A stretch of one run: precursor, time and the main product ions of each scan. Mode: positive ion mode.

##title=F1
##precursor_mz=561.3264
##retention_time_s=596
| m/z | relative abundance |
| :-: | :-: |
| 310.3103 | 38 |
| 324.1134 | 43 |
| 357.1902 | 38 |
| 401.2265 | 54 |
| 411.2726 | 68 |
| 437.1850 | 40 |
| 515.3192 | 44 |
| 516.3286 | 65 |
| 545.2657 | 40 |
| 559.1425 | 59 |
| 559.3022 | 94 |
| 559.3784 | 858 |
| 559.5242 | 346 |
| 561.3268 | 999 |

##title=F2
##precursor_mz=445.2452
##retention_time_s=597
| m/z | relative abundance |
| :-: | :-: |
| 87.0398 | 28 |
| 99.1191 | 29 |
| 107.9687 | 29 |
| 264.7926 | 41 |
| 287.1021 | 35 |
| 341.1856 | 82 |
| 358.1822 | 28 |
| 393.2527 | 30 |
| 399.2303 | 158 |
| 403.0568 | 29 |
| 443.2440 | 37 |
| 443.2957 | 68 |
| 443.3349 | 80 |
| 445.2426 | 999 |

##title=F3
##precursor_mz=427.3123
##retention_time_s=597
| m/z | relative abundance |
| :-: | :-: |
| 90.9750 | 59 |
| 117.0941 | 44 |
| 184.8843 | 48 |
| 186.9421 | 46 |
| 195.0964 | 55 |
| 219.0027 | 60 |
| 258.8923 | 55 |
| 324.3168 | 51 |
| 331.1892 | 44 |
| 367.1770 | 38 |
| 381.4679 | 57 |
| 424.4525 | 40 |
| 425.2808 | 59 |
| 427.3070 | 999 |

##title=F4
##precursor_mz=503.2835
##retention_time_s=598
| m/z | relative abundance |
| :-: | :-: |
| 168.0765 | 51 |
| 168.9661 | 50 |
| 278.2155 | 48 |
| 399.2423 | 50 |
| 400.2383 | 37 |
| 437.1944 | 78 |
| 457.2674 | 56 |
| 458.3139 | 43 |
| 500.4555 | 50 |
| 500.5109 | 38 |
| 501.3424 | 76 |
| 501.3796 | 75 |
| 501.7581 | 50 |
| 503.2821 | 999 |

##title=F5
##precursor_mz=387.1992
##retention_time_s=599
| m/z | relative abundance |
| :-: | :-: |
| 80.9449 | 30 |
| 161.0207 | 25 |
| 175.9533 | 42 |
| 187.0728 | 35 |
| 216.9268 | 30 |
| 225.0372 | 28 |
| 233.0265 | 32 |
| 283.1481 | 24 |
| 311.2146 | 17 |
| 325.0146 | 24 |
| 341.1938 | 42 |
| 385.0775 | 27 |
| 385.2549 | 315 |
| 387.1981 | 999 |

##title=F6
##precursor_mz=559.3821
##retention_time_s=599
| m/z | relative abundance |
| :-: | :-: |
| 87.0433 | 124 |
| 119.0838 | 73 |
| 156.0003 | 60 |
| 225.0333 | 64 |
| 226.9624 | 66 |
| 273.2132 | 73 |
| 457.2763 | 88 |
| 458.2845 | 62 |
| 480.9852 | 81 |
| 488.9726 | 73 |
| 515.3213 | 257 |
| 556.3772 | 165 |
| 557.3702 | 75 |
| 559.3814 | 999 |

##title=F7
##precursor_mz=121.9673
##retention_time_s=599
| m/z | relative abundance |
| :-: | :-: |
| 121.9656 | 999 |

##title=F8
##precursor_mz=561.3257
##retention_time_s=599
| m/z | relative abundance |
| :-: | :-: |
| 87.0415 | 52 |
| 168.0708 | 52 |
| 239.1042 | 54 |
| 242.2818 | 56 |
| 245.1063 | 56 |
| 282.2808 | 193 |
| 310.3120 | 102 |
| 411.2751 | 74 |
| 505.0411 | 64 |
| 515.3250 | 161 |
| 559.2652 | 54 |
| 559.3783 | 895 |
| 559.5214 | 331 |
| 561.3197 | 999 |

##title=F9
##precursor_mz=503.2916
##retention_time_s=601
| m/z | relative abundance |
| :-: | :-: |
| 158.0177 | 35 |
| 276.0862 | 47 |
| 359.3302 | 44 |
| 381.2991 | 37 |
| 399.2293 | 47 |
| 420.9891 | 45 |
| 429.2879 | 35 |
| 457.2791 | 119 |
| 458.2670 | 120 |
| 489.5774 | 37 |
| 501.3381 | 225 |
| 501.3843 | 174 |
| 501.5031 | 37 |
| 503.2842 | 999 |

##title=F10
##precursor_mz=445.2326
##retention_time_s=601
| m/z | relative abundance |
| :-: | :-: |
| 107.9660 | 417 |
| 216.9255 | 148 |
| 233.0654 | 200 |
| 276.8817 | 217 |
| 299.1479 | 191 |
| 341.0626 | 235 |
| 341.2064 | 156 |
| 342.1920 | 174 |
| 343.0032 | 156 |
| 399.2354 | 999 |
| 421.7818 | 165 |
| 443.2911 | 521 |
| 443.3254 | 625 |
| 443.3723 | 269 |

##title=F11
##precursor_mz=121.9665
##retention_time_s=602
| m/z | relative abundance |
| :-: | :-: |
| 103.9551 | 50 |
| 118.4479 | 50 |
| 121.9663 | 999 |

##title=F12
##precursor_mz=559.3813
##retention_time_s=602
| m/z | relative abundance |
| :-: | :-: |
| 87.0450 | 102 |
| 90.9764 | 50 |
| 134.0982 | 63 |
| 166.0967 | 56 |
| 203.1342 | 65 |
| 311.2786 | 61 |
| 312.3007 | 63 |
| 341.1774 | 59 |
| 390.4715 | 54 |
| 457.2701 | 153 |
| 515.1045 | 63 |
| 515.3169 | 107 |
| 517.3538 | 73 |
| 559.3797 | 999 |

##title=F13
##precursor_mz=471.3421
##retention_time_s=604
| m/z | relative abundance |
| :-: | :-: |
| 132.9891 | 777 |
| 133.0881 | 693 |
| 143.0367 | 943 |
| 230.2468 | 860 |
| 296.2989 | 805 |
| 341.0134 | 638 |
| 358.0154 | 583 |
| 363.1642 | 777 |
| 426.1867 | 666 |
| 427.2642 | 555 |
| 430.9858 | 777 |
| 468.5433 | 999 |
| 469.3116 | 916 |
| 469.3854 | 583 |

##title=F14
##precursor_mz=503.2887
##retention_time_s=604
| m/z | relative abundance |
| :-: | :-: |
| 98.9830 | 42 |
| 176.0316 | 36 |
| 226.7931 | 42 |
| 315.8068 | 44 |
| 380.1384 | 33 |
| 398.9876 | 31 |
| 415.2323 | 66 |
| 448.0172 | 52 |
| 457.2792 | 44 |
| 457.8978 | 47 |
| 458.2424 | 35 |
| 501.2992 | 55 |
| 501.3604 | 110 |
| 503.2832 | 999 |

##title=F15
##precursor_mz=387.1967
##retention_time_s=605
| m/z | relative abundance |
| :-: | :-: |
| 90.9760 | 35 |
| 162.9078 | 28 |
| 216.9232 | 33 |
| 271.1079 | 26 |
| 283.1518 | 36 |
| 284.1611 | 90 |
| 320.2227 | 35 |
| 339.1785 | 49 |
| 341.1977 | 44 |
| 342.1971 | 30 |
| 385.1176 | 48 |
| 385.2582 | 358 |
| 385.2939 | 138 |
| 387.1961 | 999 |

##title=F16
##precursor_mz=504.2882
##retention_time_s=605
| m/z | relative abundance |
| :-: | :-: |
| 301.0089 | 114 |
| 311.3060 | 151 |
| 337.1009 | 109 |
| 337.9975 | 160 |
| 341.1895 | 132 |
| 411.2676 | 132 |
| 437.2061 | 146 |
| 449.2300 | 109 |
| 457.2752 | 506 |
| 458.2791 | 169 |
| 501.3705 | 169 |
| 502.1585 | 123 |
| 502.3339 | 123 |
| 504.2808 | 999 |

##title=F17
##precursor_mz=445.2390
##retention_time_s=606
| m/z | relative abundance |
| :-: | :-: |
| 174.9079 | 46 |
| 178.0050 | 51 |
| 225.1600 | 40 |
| 273.9849 | 46 |
| 332.9481 | 38 |
| 354.1249 | 45 |
| 363.2773 | 54 |
| 369.9171 | 49 |
| 389.2649 | 41 |
| 399.2371 | 109 |
| 400.2444 | 87 |
| 403.0006 | 45 |
| 443.3074 | 186 |
| 445.2408 | 999 |

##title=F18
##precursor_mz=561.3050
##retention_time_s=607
| m/z | relative abundance |
| :-: | :-: |
| 232.9810 | 64 |
| 251.0552 | 52 |
| 282.2768 | 96 |
| 309.3185 | 54 |
| 310.3105 | 84 |
| 379.0087 | 64 |
| 399.1736 | 52 |
| 457.2740 | 66 |
| 512.8512 | 54 |
| 515.3219 | 197 |
| 519.2776 | 64 |
| 559.1433 | 64 |
| 559.3791 | 999 |
| 559.5221 | 638 |

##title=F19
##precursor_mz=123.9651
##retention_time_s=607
| m/z | relative abundance |
| :-: | :-: |
| 82.0618 | 157 |
| 118.8777 | 327 |
| 123.9640 | 999 |

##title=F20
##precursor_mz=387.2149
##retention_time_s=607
| m/z | relative abundance |
| :-: | :-: |
| 216.9187 | 116 |
| 230.0832 | 159 |
| 317.0545 | 181 |
| 330.1471 | 166 |
| 341.1907 | 978 |
| 371.1783 | 130 |
| 371.2294 | 166 |
| 385.2635 | 999 |

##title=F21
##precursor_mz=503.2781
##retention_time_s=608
| m/z | relative abundance |
| :-: | :-: |
| 80.9478 | 202 |
| 151.1082 | 64 |
| 255.1648 | 67 |
| 335.2134 | 67 |
| 336.9795 | 62 |
| 404.9921 | 62 |
| 437.1871 | 110 |
| 457.2664 | 64 |
| 458.2794 | 96 |
| 481.0160 | 76 |
| 500.3643 | 62 |
| 501.3352 | 99 |
| 501.3748 | 230 |
| 503.2829 | 999 |

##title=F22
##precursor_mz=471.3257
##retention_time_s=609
| m/z | relative abundance |
| :-: | :-: |
| 81.0700 | 40 |
| 89.0583 | 76 |
| 218.8504 | 35 |
| 230.2387 | 27 |
| 234.0604 | 39 |
| 245.0444 | 31 |
| 256.1380 | 40 |
| 345.2316 | 27 |
| 409.2515 | 27 |
| 427.2749 | 26 |
| 466.4308 | 25 |
| 468.3638 | 24 |
| 469.3119 | 48 |
| 471.3311 | 999 |

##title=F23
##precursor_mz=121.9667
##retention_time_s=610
| m/z | relative abundance |
| :-: | :-: |
| 82.0529 | 70 |
| 121.9646 | 999 |

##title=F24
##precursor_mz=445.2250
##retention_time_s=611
| m/z | relative abundance |
| :-: | :-: |
| 90.9709 | 131 |
| 226.9525 | 149 |
| 276.9516 | 104 |
| 308.2565 | 72 |
| 341.1959 | 235 |
| 391.9079 | 90 |
| 399.1750 | 109 |
| 399.2326 | 348 |
| 400.2389 | 294 |
| 415.3462 | 127 |
| 424.3583 | 99 |
| 442.2633 | 81 |
| 443.2962 | 999 |
| 443.3397 | 402 |

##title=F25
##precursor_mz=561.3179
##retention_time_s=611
| m/z | relative abundance |
| :-: | :-: |
| 183.0674 | 55 |
| 235.1999 | 57 |
| 267.1138 | 57 |
| 282.2746 | 101 |
| 284.0456 | 61 |
| 393.2253 | 67 |
| 395.2245 | 55 |
| 457.2902 | 44 |
| 513.3470 | 44 |
| 515.3193 | 235 |
| 559.2641 | 73 |
| 559.3856 | 999 |
| 559.4717 | 57 |
| 559.5204 | 426 |

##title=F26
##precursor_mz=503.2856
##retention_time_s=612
| m/z | relative abundance |
| :-: | :-: |
| 133.9756 | 44 |
| 155.1042 | 43 |
| 175.0387 | 43 |
| 206.8962 | 34 |
| 217.0520 | 44 |
| 252.8759 | 43 |
| 438.1913 | 41 |
| 456.4843 | 68 |
| 457.2726 | 143 |
| 458.2753 | 44 |
| 485.0031 | 44 |
| 501.3361 | 82 |
| 501.3799 | 65 |
| 503.2816 | 999 |

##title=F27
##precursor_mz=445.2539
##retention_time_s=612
| m/z | relative abundance |
| :-: | :-: |
| 226.1125 | 181 |
| 242.9222 | 232 |
| 243.1014 | 189 |
| 258.1033 | 215 |
| 316.8353 | 267 |
| 341.1908 | 422 |
| 342.1981 | 224 |
| 353.2339 | 198 |
| 377.1460 | 189 |
| 380.9486 | 215 |
| 399.2374 | 310 |
| 423.2890 | 284 |
| 443.1468 | 224 |
| 443.3242 | 999 |

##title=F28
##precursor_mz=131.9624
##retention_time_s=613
| m/z | relative abundance |
| :-: | :-: |
| 86.0950 | 524 |
| 90.9321 | 51 |
| 120.9671 | 76 |
| 121.9648 | 999 |
| 131.9596 | 197 |

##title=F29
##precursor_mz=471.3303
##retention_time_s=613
| m/z | relative abundance |
| :-: | :-: |
| 87.0437 | 60 |
| 90.9772 | 72 |
| 242.2915 | 76 |
| 283.1688 | 54 |
| 289.1072 | 49 |
| 301.2049 | 40 |
| 323.1847 | 58 |
| 340.9641 | 40 |
| 357.9686 | 72 |
| 405.0412 | 80 |
| 469.0215 | 47 |
| 469.3784 | 47 |
| 469.4442 | 80 |
| 471.3305 | 999 |

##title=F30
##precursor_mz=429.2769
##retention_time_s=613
| m/z | relative abundance |
| :-: | :-: |
| 135.0737 | 64 |
| 190.8946 | 51 |
| 202.9941 | 49 |
| 226.9581 | 49 |
| 227.2694 | 60 |
| 251.8991 | 49 |
| 311.2984 | 49 |
| 347.9810 | 53 |
| 381.1711 | 51 |
| 419.2845 | 70 |
| 426.4646 | 64 |
| 427.2657 | 147 |
| 427.3038 | 999 |
| 429.2777 | 285 |

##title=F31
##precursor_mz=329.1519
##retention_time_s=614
| m/z | relative abundance |
| :-: | :-: |
| 90.9744 | 500 |
| 104.0728 | 999 |
| 132.9898 | 588 |
| 142.9401 | 734 |
| 158.9636 | 969 |
| 253.9074 | 470 |
| 283.1465 | 470 |
| 299.1281 | 911 |
| 327.3433 | 705 |

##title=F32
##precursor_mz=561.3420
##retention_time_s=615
| m/z | relative abundance |
| :-: | :-: |
| 93.0686 | 37 |
| 266.0269 | 36 |
| 282.2862 | 61 |
| 413.9572 | 41 |
| 457.2794 | 44 |
| 477.0116 | 47 |
| 514.3854 | 36 |
| 515.3167 | 121 |
| 519.0208 | 36 |
| 521.2910 | 36 |
| 558.9542 | 46 |
| 559.3801 | 999 |
| 559.5164 | 419 |
| 559.7269 | 38 |

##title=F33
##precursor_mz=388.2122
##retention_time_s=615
| m/z | relative abundance |
| :-: | :-: |
| 89.0580 | 333 |
| 191.0932 | 396 |
| 272.9900 | 396 |
| 283.1421 | 317 |
| 286.1330 | 365 |
| 287.0781 | 412 |
| 296.3343 | 349 |
| 300.9443 | 349 |
| 327.0061 | 285 |
| 329.1534 | 412 |
| 341.1934 | 999 |
| 371.2383 | 460 |
| 386.2003 | 428 |
| 386.2570 | 507 |

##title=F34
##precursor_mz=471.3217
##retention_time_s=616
| m/z | relative abundance |
| :-: | :-: |
| 107.0892 | 42 |
| 236.0584 | 50 |
| 302.3597 | 29 |
| 319.0624 | 37 |
| 336.8121 | 39 |
| 336.9510 | 32 |
| 402.9870 | 40 |
| 428.9743 | 45 |
| 468.9907 | 29 |
| 469.1995 | 37 |
| 469.3137 | 32 |
| 469.3780 | 53 |
| 471.3259 | 999 |

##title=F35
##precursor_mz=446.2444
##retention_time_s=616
| m/z | relative abundance |
| :-: | :-: |
| 154.9710 | 319 |
| 217.0468 | 176 |
| 252.8804 | 160 |
| 295.1662 | 168 |
| 309.1996 | 151 |
| 334.0660 | 143 |
| 341.1996 | 193 |
| 360.9942 | 160 |
| 379.1728 | 176 |
| 399.2397 | 999 |
| 443.3490 | 294 |
| 444.3567 | 269 |
| 444.4501 | 160 |
| 446.2401 | 848 |

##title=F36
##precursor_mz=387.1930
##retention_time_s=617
| m/z | relative abundance |
| :-: | :-: |
| 117.0301 | 260 |
| 121.9510 | 205 |
| 149.0478 | 239 |
| 193.0282 | 178 |
| 216.9331 | 335 |
| 241.1023 | 178 |
| 250.0008 | 185 |
| 283.1558 | 123 |
| 338.3533 | 164 |
| 341.1973 | 684 |
| 344.1402 | 178 |
| 385.2550 | 999 |
| 385.2930 | 267 |

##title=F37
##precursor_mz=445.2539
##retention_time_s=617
| m/z | relative abundance |
| :-: | :-: |
| 89.0613 | 264 |
| 118.0834 | 182 |
| 140.0679 | 190 |
| 252.8843 | 198 |
| 319.1505 | 223 |
| 319.2861 | 281 |
| 341.1891 | 157 |
| 369.2412 | 273 |
| 399.2332 | 537 |
| 442.7210 | 157 |
| 443.2611 | 215 |
| 443.3004 | 446 |
| 443.3315 | 999 |
| 443.4836 | 157 |

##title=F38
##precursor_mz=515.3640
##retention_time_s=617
| m/z | relative abundance |
| :-: | :-: |
| 80.9450 | 34 |
| 284.2617 | 42 |
| 311.1752 | 48 |
| 345.1046 | 60 |
| 427.2521 | 39 |
| 430.9888 | 34 |
| 446.9492 | 42 |
| 447.2563 | 57 |
| 455.7316 | 42 |
| 470.3143 | 34 |
| 505.4880 | 41 |
| 512.4944 | 42 |
| 513.3499 | 89 |
| 515.3573 | 999 |

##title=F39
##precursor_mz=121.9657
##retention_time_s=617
| m/z | relative abundance |
| :-: | :-: |
| 98.9505 | 23 |
| 121.9656 | 999 |

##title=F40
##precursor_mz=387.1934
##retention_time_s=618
| m/z | relative abundance |
| :-: | :-: |
| 119.0858 | 40 |
| 144.0926 | 34 |
| 186.9912 | 35 |
| 209.0725 | 37 |
| 209.2621 | 40 |
| 232.0929 | 39 |
| 298.1179 | 34 |
| 321.2527 | 35 |
| 341.1902 | 105 |
| 341.3906 | 56 |
| 342.9144 | 45 |
| 371.2338 | 48 |
| 385.2607 | 329 |
| 387.1980 | 999 |

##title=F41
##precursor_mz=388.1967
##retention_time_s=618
| m/z | relative abundance |
| :-: | :-: |
| 81.0691 | 319 |
| 107.9669 | 223 |
| 133.0892 | 255 |
| 134.0179 | 212 |
| 148.9452 | 361 |
| 186.9921 | 319 |
| 283.1546 | 245 |
| 305.1597 | 212 |
| 319.9942 | 330 |
| 341.1855 | 999 |
| 342.1936 | 712 |
| 347.0298 | 340 |
| 360.0233 | 223 |
| 386.2751 | 319 |

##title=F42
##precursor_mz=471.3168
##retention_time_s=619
| m/z | relative abundance |
| :-: | :-: |
| 198.0251 | 749 |
| 226.9499 | 812 |
| 230.1556 | 625 |
| 295.1651 | 781 |
| 332.9467 | 625 |
| 343.8244 | 625 |
| 352.1336 | 843 |
| 358.1016 | 749 |
| 373.2003 | 625 |
| 406.1104 | 999 |
| 467.5402 | 749 |
| 468.2549 | 843 |
| 469.2259 | 656 |
| 469.3742 | 874 |

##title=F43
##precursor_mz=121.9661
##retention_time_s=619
| m/z | relative abundance |
| :-: | :-: |
| 121.9657 | 999 |
| 122.0948 | 246 |

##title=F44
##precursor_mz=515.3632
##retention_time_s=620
| m/z | relative abundance |
| :-: | :-: |
| 177.1169 | 481 |
| 242.8478 | 629 |
| 249.0208 | 685 |
| 257.2669 | 481 |
| 377.2357 | 537 |
| 382.9688 | 518 |
| 411.2684 | 740 |
| 434.9717 | 666 |
| 469.3524 | 832 |
| 512.3094 | 740 |
| 512.4019 | 573 |
| 512.5349 | 518 |
| 513.3319 | 999 |
| 513.3787 | 685 |

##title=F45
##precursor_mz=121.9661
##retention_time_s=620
| m/z | relative abundance |
| :-: | :-: |
| 107.0747 | 60 |
| 121.9659 | 999 |

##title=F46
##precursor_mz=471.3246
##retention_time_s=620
| m/z | relative abundance |
| :-: | :-: |
| 115.0680 | 48 |
| 135.9675 | 51 |
| 206.1125 | 51 |
| 308.0061 | 50 |
| 415.2199 | 46 |
| 422.7884 | 43 |
| 432.9696 | 41 |
| 443.7262 | 48 |
| 451.3396 | 43 |
| 468.4126 | 48 |
| 468.5331 | 60 |
| 469.1974 | 51 |
| 469.3423 | 58 |
| 471.3306 | 999 |

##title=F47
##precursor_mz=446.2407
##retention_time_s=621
| m/z | relative abundance |
| :-: | :-: |
| 80.9471 | 301 |
| 176.9746 | 165 |
| 257.2340 | 165 |
| 262.0392 | 165 |
| 308.0138 | 240 |
| 311.2843 | 188 |
| 354.1946 | 323 |
| 357.1924 | 173 |
| 389.0312 | 270 |
| 399.2342 | 669 |
| 400.2256 | 180 |
| 444.2551 | 353 |
| 444.3358 | 406 |
| 446.2375 | 999 |

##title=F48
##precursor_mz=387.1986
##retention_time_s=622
| m/z | relative abundance |
| :-: | :-: |
| 191.0158 | 35 |
| 197.1454 | 55 |
| 220.9648 | 39 |
| 252.0026 | 55 |
| 283.1555 | 86 |
| 336.9153 | 42 |
| 338.3394 | 35 |
| 341.1973 | 104 |
| 343.1951 | 44 |
| 370.1253 | 29 |
| 385.2173 | 99 |
| 385.2501 | 272 |
| 387.1979 | 999 |

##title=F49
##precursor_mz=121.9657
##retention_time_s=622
| m/z | relative abundance |
| :-: | :-: |
| 108.0098 | 27 |
| 121.9664 | 999 |

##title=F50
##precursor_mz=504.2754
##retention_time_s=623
| m/z | relative abundance |
| :-: | :-: |
| 151.0150 | 353 |
| 184.0739 | 353 |
| 215.1299 | 384 |
| 282.7749 | 645 |
| 297.1759 | 430 |
| 369.9984 | 461 |
| 388.2145 | 569 |
| 414.2832 | 461 |
| 437.1662 | 430 |
| 437.2329 | 553 |
| 456.1475 | 446 |
| 457.2715 | 999 |
| 501.3456 | 676 |
| 502.3893 | 569 |

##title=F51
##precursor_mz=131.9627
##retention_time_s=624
| m/z | relative abundance |
| :-: | :-: |
| 86.0969 | 194 |
| 121.9656 | 999 |
| 131.9602 | 80 |

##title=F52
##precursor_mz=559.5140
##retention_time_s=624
| m/z | relative abundance |
| :-: | :-: |
| 157.1162 | 132 |
| 175.1377 | 102 |
| 203.1260 | 151 |
| 226.0401 | 106 |
| 226.9455 | 139 |
| 245.0712 | 106 |
| 330.8375 | 143 |
| 393.2174 | 106 |
| 457.2703 | 366 |
| 516.2949 | 102 |
| 516.3349 | 271 |
| 518.3588 | 117 |
| 557.3353 | 128 |
| 559.5219 | 999 |

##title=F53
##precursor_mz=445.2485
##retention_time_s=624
| m/z | relative abundance |
| :-: | :-: |
| 107.9652 | 266 |
| 149.0178 | 215 |
| 175.0340 | 207 |
| 201.1184 | 207 |
| 278.9916 | 207 |
| 337.0006 | 281 |
| 346.1901 | 192 |
| 354.1792 | 237 |
| 357.0717 | 237 |
| 361.0232 | 192 |
| 374.9004 | 215 |
| 399.2419 | 414 |
| 443.2978 | 710 |
| 443.3327 | 999 |

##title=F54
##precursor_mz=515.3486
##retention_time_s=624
| m/z | relative abundance |
| :-: | :-: |
| 80.9471 | 47 |
| 175.1359 | 55 |
| 256.2614 | 57 |
| 343.9742 | 44 |
| 425.2064 | 44 |
| 458.4698 | 47 |
| 469.3115 | 52 |
| 512.3818 | 50 |
| 512.5007 | 85 |
| 512.5710 | 57 |
| 513.2130 | 75 |
| 513.3737 | 134 |
| 513.4350 | 74 |
| 515.3520 | 999 |

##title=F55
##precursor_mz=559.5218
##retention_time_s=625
| m/z | relative abundance |
| :-: | :-: |
| 87.0414 | 72 |
| 158.9644 | 55 |
| 191.0991 | 38 |
| 226.9478 | 38 |
| 245.1509 | 42 |
| 343.2353 | 40 |
| 515.3264 | 103 |
| 521.5588 | 42 |
| 556.3860 | 51 |
| 556.4135 | 55 |
| 556.4484 | 47 |
| 557.4092 | 137 |
| 557.4692 | 73 |
| 559.5165 | 999 |

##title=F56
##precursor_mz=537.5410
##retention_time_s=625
| m/z | relative abundance |
| :-: | :-: |
| 124.9359 | 83 |
| 179.1136 | 117 |
| 257.2643 | 80 |
| 281.2977 | 298 |
| 282.2772 | 999 |
| 283.2804 | 95 |
| 299.2619 | 86 |
| 299.2998 | 98 |
| 300.3112 | 95 |
| 308.9838 | 108 |
| 343.2284 | 80 |
| 367.2155 | 108 |
| 404.9671 | 83 |
| 535.3432 | 117 |

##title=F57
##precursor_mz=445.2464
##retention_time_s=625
| m/z | relative abundance |
| :-: | :-: |
| 87.0419 | 370 |
| 90.9756 | 213 |
| 107.9644 | 296 |
| 206.8903 | 204 |
| 308.8965 | 213 |
| 308.9622 | 222 |
| 399.2287 | 666 |
| 442.4469 | 240 |
| 442.7373 | 305 |
| 443.0297 | 240 |
| 443.1910 | 240 |
| 443.2341 | 305 |
| 443.3032 | 657 |
| 443.3294 | 999 |

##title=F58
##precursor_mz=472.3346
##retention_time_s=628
| m/z | relative abundance |
| :-: | :-: |
| 81.0307 | 123 |
| 226.9435 | 173 |
| 234.9740 | 210 |
| 242.2802 | 154 |
| 331.2041 | 142 |
| 363.1759 | 117 |
| 373.2431 | 136 |
| 403.0444 | 123 |
| 406.3249 | 123 |
| 419.2661 | 173 |
| 423.9214 | 105 |
| 427.2705 | 160 |
| 452.3628 | 154 |
| 472.3363 | 999 |

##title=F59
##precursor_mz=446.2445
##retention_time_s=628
| m/z | relative abundance |
| :-: | :-: |
| 242.2906 | 216 |
| 299.1238 | 412 |
| 341.1891 | 299 |
| 369.2328 | 216 |
| 377.0624 | 278 |
| 381.0072 | 371 |
| 383.1985 | 443 |
| 399.2328 | 916 |
| 400.2371 | 237 |
| 415.9627 | 278 |
| 443.2990 | 711 |
| 444.3321 | 391 |
| 444.3708 | 288 |
| 446.2457 | 999 |

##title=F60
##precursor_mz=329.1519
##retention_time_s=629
| m/z | relative abundance |
| :-: | :-: |
| 83.0867 | 435 |
| 87.0444 | 532 |
| 90.9745 | 902 |
| 148.0880 | 387 |
| 158.9606 | 709 |
| 191.0254 | 371 |
| 237.0950 | 387 |
| 283.1525 | 999 |
| 284.1494 | 467 |
| 307.0452 | 354 |
| 327.1229 | 387 |
| 327.1583 | 403 |
| 327.2090 | 500 |
| 327.2813 | 306 |

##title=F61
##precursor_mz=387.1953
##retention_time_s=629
| m/z | relative abundance |
| :-: | :-: |
| 100.0628 | 24 |
| 159.9118 | 30 |
| 167.0679 | 30 |
| 226.1192 | 42 |
| 231.1760 | 22 |
| 277.1021 | 27 |
| 283.1510 | 27 |
| 304.9706 | 28 |
| 319.0393 | 24 |
| 340.8483 | 21 |
| 341.1900 | 125 |
| 385.2562 | 216 |
| 385.2873 | 131 |
| 387.2004 | 999 |

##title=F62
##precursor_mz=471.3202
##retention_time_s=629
| m/z | relative abundance |
| :-: | :-: |
| 93.0733 | 509 |
| 109.0996 | 568 |
| 138.0359 | 313 |
| 185.1312 | 568 |
| 251.0499 | 529 |
| 290.2455 | 392 |
| 298.9590 | 509 |
| 302.1355 | 470 |
| 376.7134 | 999 |
| 425.3099 | 549 |
| 468.2603 | 411 |
| 468.4114 | 411 |
| 469.2366 | 450 |
| 469.3900 | 450 |

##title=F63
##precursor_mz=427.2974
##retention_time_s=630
| m/z | relative abundance |
| :-: | :-: |
| 90.9769 | 47 |
| 162.0409 | 37 |
| 200.0144 | 67 |
| 257.0385 | 39 |
| 311.2934 | 37 |
| 365.1862 | 56 |
| 383.2436 | 45 |
| 386.9711 | 47 |
| 408.3293 | 49 |
| 421.2613 | 58 |
| 425.1753 | 45 |
| 425.2956 | 37 |
| 427.3018 | 999 |

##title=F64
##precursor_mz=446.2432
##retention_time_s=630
| m/z | relative abundance |
| :-: | :-: |
| 87.0436 | 243 |
| 140.0434 | 243 |
| 141.0449 | 234 |
| 260.1149 | 198 |
| 295.1907 | 180 |
| 372.8846 | 180 |
| 391.3778 | 297 |
| 399.2379 | 774 |
| 400.2314 | 396 |
| 438.2949 | 243 |
| 443.3019 | 405 |
| 443.3335 | 819 |
| 444.3375 | 306 |
| 446.2431 | 999 |

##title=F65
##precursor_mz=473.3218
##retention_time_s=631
| m/z | relative abundance |
| :-: | :-: |
| 425.2868 | 72 |
| 430.9825 | 42 |
| 432.9911 | 44 |
| 439.2867 | 33 |
| 470.4319 | 40 |
| 471.2374 | 59 |
| 471.3257 | 999 |

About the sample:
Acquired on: maXis
Study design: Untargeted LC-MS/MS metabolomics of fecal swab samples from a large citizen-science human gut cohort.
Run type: blank
Project: AmericanGut3K dataset
